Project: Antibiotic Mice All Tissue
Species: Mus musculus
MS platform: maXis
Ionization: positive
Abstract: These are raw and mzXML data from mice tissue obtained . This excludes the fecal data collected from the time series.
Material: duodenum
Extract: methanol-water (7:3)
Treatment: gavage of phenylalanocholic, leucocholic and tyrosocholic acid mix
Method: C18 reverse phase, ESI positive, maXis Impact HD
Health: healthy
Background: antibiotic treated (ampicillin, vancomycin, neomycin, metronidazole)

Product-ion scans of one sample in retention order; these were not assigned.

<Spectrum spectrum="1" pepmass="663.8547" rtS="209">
<mz>86.096 131.119 201.120 203.100 214.152 215.138 225.125 229.119 229.155 230.114 242.149 243.149 244.090 244.127 258.111 272.171 371.192 372.195 373.219 374.222 387.154 461.257 486.301 530.244 585.368 661.351 662.338 663.851</mz>
<intensity>16 18 16 10 10 10 17 38 10 15 100 16 9 10 10 78 19 9 100 20 9 9 34 9 16 15 16 22</intensity>
</Spectrum>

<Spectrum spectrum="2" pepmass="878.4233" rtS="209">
<mz>136.056 136.076 197.124 213.084 219.130 228.132 244.131 298.139 314.137 335.138 383.236 403.196 413.198 420.226 431.212 432.217 448.218 449.226 528.240 545.258 643.270 660.305 661.300 663.304 744.320 860.410 876.438 878.427</mz>
<intensity>7 13 6 9 7 13 6 6 11 10 7 9 13 9 100 28 35 6 8 15 7 8 7 7 6 8 7 85</intensity>
</Spectrum>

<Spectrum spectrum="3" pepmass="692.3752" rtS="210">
<mz>169.098 171.111 185.127 201.124 203.100 229.117 229.156 240.133 241.084 243.132 244.128 286.134 302.151 326.205 342.127 360.138 413.166 414.170 431.176 432.168 479.265 501.262 689.328 689.361 689.417 690.353 690.372 692.368</mz>
<intensity>17 19 13 11 11 12 15 27 14 11 11 15 14 13 75 42 100 25 50 11 15 19 16 18 16 27 28 86</intensity>
</Spectrum>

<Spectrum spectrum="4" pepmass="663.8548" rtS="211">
<mz>86.098 131.116 169.096 173.127 187.108 201.124 213.160 215.137 217.120 229.151 242.149 243.151 244.125 272.172 279.134 370.214 371.186 373.218 374.219 430.145 447.223 449.232 486.306 585.377 622.045 660.354 661.343 662.343</mz>
<intensity>17 33 16 17 38 25 25 28 16 19 88 33 17 48 19 15 41 100 25 25 34 17 36 32 16 19 32 30</intensity>
</Spectrum>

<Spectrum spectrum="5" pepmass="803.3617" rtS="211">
<mz>175.103 201.121 229.120 229.150 243.130 272.169 289.148 344.162 384.153 483.216 489.245 538.253 558.253 559.256 560.271 575.214 586.275 613.326 671.329 684.327 714.343 718.347 799.354 799.430 800.369 800.422 801.364 801.420</mz>
<intensity>6 5 7 6 5 5 8 5 14 12 6 6 100 23 5 5 6 6 10 5 7 5 8 6 9 20 10 26</intensity>
</Spectrum>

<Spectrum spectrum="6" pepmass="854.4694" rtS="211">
<mz>187.106 200.101 228.135 229.150 314.143 341.217 356.192 357.204 425.184 427.231 442.199 469.266 510.264 527.291 538.263 540.318 555.290 556.291 610.293 623.351 628.307 640.376 651.346 652.349 668.374 669.368 670.365 854.473</mz>
<intensity>11 11 10 10 7 10 9 7 8 12 13 9 13 9 29 11 54 18 8 8 13 18 45 15 100 36 9 28</intensity>
</Spectrum>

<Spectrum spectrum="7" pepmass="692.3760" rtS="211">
<mz>143.116 185.164 187.107 201.122 203.102 213.088 215.141 229.151 243.129 244.131 259.090 286.137 316.114 316.185 317.190 326.207 342.128 346.177 360.138 390.193 413.167 431.175 432.171 501.271 560.244 689.335 690.359 692.368</mz>
<intensity>27 20 22 30 33 20 28 33 23 20 26 26 20 34 21 33 100 22 36 19 92 51 20 24 20 33 61 56</intensity>
</Spectrum>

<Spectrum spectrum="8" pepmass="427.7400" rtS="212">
<mz>86.097 101.069 116.068 129.066 129.102 169.134 183.112 185.164 187.107 188.112 197.128 199.178 200.101 200.138 201.119 213.157 215.138 217.130 228.134 229.124 229.154 243.107 244.097 279.130 314.146 328.161 356.191 425.179</mz>
<intensity>12 7 6 8 12 4 6 8 100 11 8 5 18 8 7 5 14 7 10 5 11 13 4 5 12 7 6 5</intensity>
</Spectrum>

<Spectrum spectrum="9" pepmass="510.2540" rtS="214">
<mz>129.099 136.076 143.117 147.114 156.075 157.061 175.071 183.148 187.074 187.106 199.177 201.122 203.069 203.100 211.143 217.117 227.174 231.094 244.127 258.147 260.087 277.113 284.159 326.208 327.166 345.180 373.175 447.227</mz>
<intensity>33 58 27 20 23 32 27 41 17 57 18 18 81 26 44 21 20 16 29 26 100 24 23 26 27 24 30 20</intensity>
</Spectrum>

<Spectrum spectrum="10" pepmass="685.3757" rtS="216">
<mz>147.076 187.107 200.105 201.120 217.126 229.155 230.112 244.127 246.141 314.150 328.164 388.179 389.183 417.233 425.177 427.224 442.201 457.240 472.238 473.235 538.257 555.288 556.286 651.348 668.368 683.353 683.395 685.384</mz>
<intensity>32 26 34 22 27 25 79 36 22 20 34 77 22 37 32 21 24 21 100 24 23 61 20 21 45 43 40 29</intensity>
</Spectrum>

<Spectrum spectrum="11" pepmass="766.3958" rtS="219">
<mz>129.103 187.105 214.120 228.134 244.129 255.144 263.138 278.120 342.178 343.175 354.210 358.189 396.221 413.249 429.210 441.242 442.245 483.254 510.272 511.263 528.276 529.280 530.295 553.249 659.252 763.368 763.417 764.379</mz>
<intensity>13 14 23 29 15 33 13 18 70 19 20 15 15 27 14 100 23 28 14 20 97 22 15 13 13 15 14 35</intensity>
</Spectrum>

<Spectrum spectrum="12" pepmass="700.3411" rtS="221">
<mz>159.112 187.107 215.138 229.151 230.114 244.130 245.075 259.091 316.151 344.185 358.157 359.202 413.170 427.184 431.177 432.184 471.250 474.232 485.262 516.265 517.274 526.255 544.265 545.270 630.321 697.405 698.392 700.343</mz>
<intensity>38 100 77 25 27 34 20 20 37 21 20 41 19 24 74 25 22 21 29 35 29 21 60 26 25 35 37 39</intensity>
</Spectrum>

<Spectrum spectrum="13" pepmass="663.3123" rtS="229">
<mz>175.119 187.107 202.085 215.138 243.134 257.120 275.132 284.195 285.119 303.129 330.201 361.183 368.157 386.166 387.171 404.183 459.221 499.199 517.207 531.287 535.215 628.341 629.348 630.359 660.386 661.334 661.377 663.311</mz>
<intensity>12 7 13 8 8 9 11 7 11 20 6 15 19 29 7 8 13 13 21 9 10 100 27 6 10 11 8 22</intensity>
</Spectrum>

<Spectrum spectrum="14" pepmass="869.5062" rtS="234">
<mz>129.101 187.108 197.124 215.139 272.158 344.155 358.169 371.236 386.199 398.167 415.195 467.260 468.259 481.280 485.270 486.275 552.354 570.357 580.344 581.349 582.350 598.304 598.354 599.358 628.329 866.428 867.466 869.510</mz>
<intensity>13 14 9 11 42 14 10 14 12 10 9 32 12 19 47 13 13 32 100 24 10 11 76 18 23 10 23 56</intensity>
</Spectrum>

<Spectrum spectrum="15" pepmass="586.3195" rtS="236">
<mz>86.095 129.102 171.148 185.165 187.110 199.145 199.179 201.124 215.138 229.113 229.154 230.076 230.151 231.083 242.149 247.112 279.135 286.137 299.171 300.192 314.173 315.171 319.163 343.159 344.143 385.210 428.286 586.319</mz>
<intensity>17 40 60 22 14 51 13 13 12 15 19 100 13 13 17 16 14 14 14 32 31 21 23 27 13 21 13 23</intensity>
</Spectrum>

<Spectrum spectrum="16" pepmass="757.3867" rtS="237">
<mz>129.102 185.089 187.111 201.120 213.084 215.142 229.154 244.107 276.161 300.121 372.198 444.207 447.200 473.238 474.242 572.291 583.349 615.344 748.884 753.415 754.360 754.442 754.868 754.931 755.393 755.436 755.473 757.388</mz>
<intensity>50 8 11 6 7 9 15 9 11 9 11 11 7 8 6 8 6 11 6 8 13 9 8 6 14 12 11 100</intensity>
</Spectrum>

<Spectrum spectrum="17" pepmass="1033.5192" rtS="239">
<mz>215.140 244.130 286.176 314.171 357.205 397.208 415.200 435.190 436.194 437.189 468.254 486.254 500.305 506.232 507.230 510.299 528.304 529.296 554.309 571.340 581.321 582.307 599.339 600.337 601.344 619.300 1031.497 1033.519</mz>
<intensity>5 5 4 8 6 7 9 100 23 9 7 19 7 30 12 4 22 7 4 6 17 4 92 32 5 5 4 50</intensity>
</Spectrum>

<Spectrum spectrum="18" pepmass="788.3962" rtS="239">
<mz>199.182 215.137 221.127 227.173 229.150 242.147 245.105 284.198 300.156 301.122 326.171 340.210 355.229 470.263 528.291 542.277 546.292 555.312 571.316 591.296 642.332 661.338 661.851 662.335 785.408 785.920 786.391 786.480</mz>
<intensity>100 32 50 66 59 38 25 26 32 26 26 30 43 39 30 49 41 34 32 34 30 49 48 48 73 48 98 70</intensity>
</Spectrum>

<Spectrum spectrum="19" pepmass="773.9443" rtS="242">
<mz>126.022 337.250 355.264 462.265 463.269 480.276 481.280 482.276 498.287 499.290 500.289 516.298 517.299</mz>
<intensity>3 3 3 21 7 100 29 8 21 7 2 8 3</intensity>
</Spectrum>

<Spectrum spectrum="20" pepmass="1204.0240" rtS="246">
<mz>301.125 336.210 462.261 480.277 481.283 482.284 498.277 499.297 500.290 516.295 517.291 690.377 691.348 862.416 865.380 865.423 865.470 997.436 1015.573 1016.563 1017.598 1031.420 1031.582 1032.502 1032.584 1033.602 1034.604 1088.938</mz>
<intensity>4 5 8 62 17 10 20 19 5 34 5 5 3 4 4 6 7 4 5 4 4 9 100 8 57 25 12 4</intensity>
</Spectrum>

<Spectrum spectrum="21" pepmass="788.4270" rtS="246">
<mz>126.020 146.090 197.125 215.143 229.153 242.145 272.157 337.252 347.169 361.220 370.207 387.174 404.195 419.226 462.270 463.267 472.252 480.279 481.271 482.280 489.276 502.254 517.276 518.279 520.277 538.284 539.279 540.281</mz>
<intensity>37 13 15 14 13 27 17 22 14 13 40 16 18 34 42 33 15 100 22 21 14 15 63 14 22 74 20 14</intensity>
</Spectrum>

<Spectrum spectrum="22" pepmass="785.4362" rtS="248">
<mz>136.073 201.124 211.144 213.122 229.148 263.129 326.200 337.244 355.261 462.269 463.267 464.267 480.274 481.277 482.274 498.289 499.293 516.296 517.279 517.310 518.314 520.279 526.271 538.278 539.277 540.283 673.252 781.406</mz>
<intensity>5 4 4 4 7 5 4 5 8 19 17 6 100 41 19 24 5 19 4 4 7 4 4 43 11 5 5 4</intensity>
</Spectrum>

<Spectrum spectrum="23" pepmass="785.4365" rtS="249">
<mz>116.062 126.020 169.097 173.130 215.137 219.107 285.202 337.251 355.261 380.205 462.265 463.264 480.274 481.278 482.281 489.156 498.290 499.289 516.303 517.291 525.815 527.297 528.345 538.284 539.287 540.274 553.286 599.870</mz>
<intensity>3 7 4 4 3 4 3 8 5 3 20 6 100 28 17 3 25 11 4 5 3 3 3 22 12 3 3 3</intensity>
</Spectrum>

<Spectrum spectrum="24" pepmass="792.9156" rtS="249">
<mz>104.051 126.026 159.121 165.133 219.126 227.174 263.148 279.137 279.168 313.183 318.174 355.253 403.126 447.269 462.268 463.276 464.231 464.272 472.273 480.272 481.280 482.280 498.282 499.302 517.151 538.261 539.277 790.424</mz>
<intensity>6 9 5 6 6 5 5 5 6 5 5 9 4 5 37 6 5 5 6 100 23 11 14 14 4 5 5 6</intensity>
</Spectrum>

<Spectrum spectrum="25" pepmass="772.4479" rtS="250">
<mz>126.022 337.248 355.264 462.264 463.270 480.275 481.279 482.279 498.286 499.289 514.802 516.297</mz>
<intensity>6 3 3 22 7 100 26 7 23 6 3 7</intensity>
</Spectrum>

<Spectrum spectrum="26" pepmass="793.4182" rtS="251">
<mz>126.022 169.107 203.100 229.111 229.152 242.109 276.170 279.164 279.204 337.219 355.260 375.185 415.718 431.719 462.265 463.279 480.273 481.282 482.272 483.762 498.284 524.748 533.295 535.324 538.266 551.288 681.418 793.422</mz>
<intensity>11 5 8 5 24 5 7 9 5 7 11 7 6 5 29 12 100 26 12 6 19 5 5 5 10 5 5 6</intensity>
</Spectrum>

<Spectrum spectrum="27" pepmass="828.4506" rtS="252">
<mz>126.022 128.019 147.080 166.085 171.111 175.102 272.164 302.161 316.224 355.266 452.276 462.264 463.277 480.269 481.281 482.277 498.293 499.278 500.275 516.305 539.241 566.365 567.801 570.285 571.826 572.818 724.959 824.427</mz>
<intensity>24 10 9 7 6 6 7 11 7 15 7 34 10 100 25 7 28 9 9 8 7 7 8 8 7 8 7 7</intensity>
</Spectrum>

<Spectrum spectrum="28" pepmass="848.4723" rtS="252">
<mz>116.077 126.024 146.118 185.125 217.114 226.123 244.125 245.132 264.116 319.237 321.032 326.245 336.251 337.263 462.222 462.265 463.266 480.274 481.278 498.289 500.287 516.291 589.787 590.831 591.312 657.365 757.884 843.418</mz>
<intensity>7 12 7 9 8 9 59 12 9 9 7 8 8 8 9 26 9 100 14 21 8 7 9 12 16 9 11 9</intensity>
</Spectrum>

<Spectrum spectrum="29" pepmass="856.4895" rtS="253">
<mz>126.021 185.127 242.150 327.241 337.253 355.228 355.263 379.239 454.261 462.232 462.273 480.277 481.277 482.276 498.283 499.291 500.297 538.288 597.279 598.846 599.347 599.854 600.352 600.854 684.411 780.370 842.457 843.470</mz>
<intensity>12 25 15 11 15 21 10 8 40 11 33 100 35 8 28 9 9 16 9 43 37 88 58 25 8 8 21 10</intensity>
</Spectrum>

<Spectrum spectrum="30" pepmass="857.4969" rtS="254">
<mz>355.233 454.262 462.275 478.256 480.275 481.274 498.290 499.287 598.853 599.349 599.854 600.356 600.854 601.358 601.862</mz>
<intensity>4 5 5 2 17 5 4 2 11 7 100 59 24 6 3</intensity>
</Spectrum>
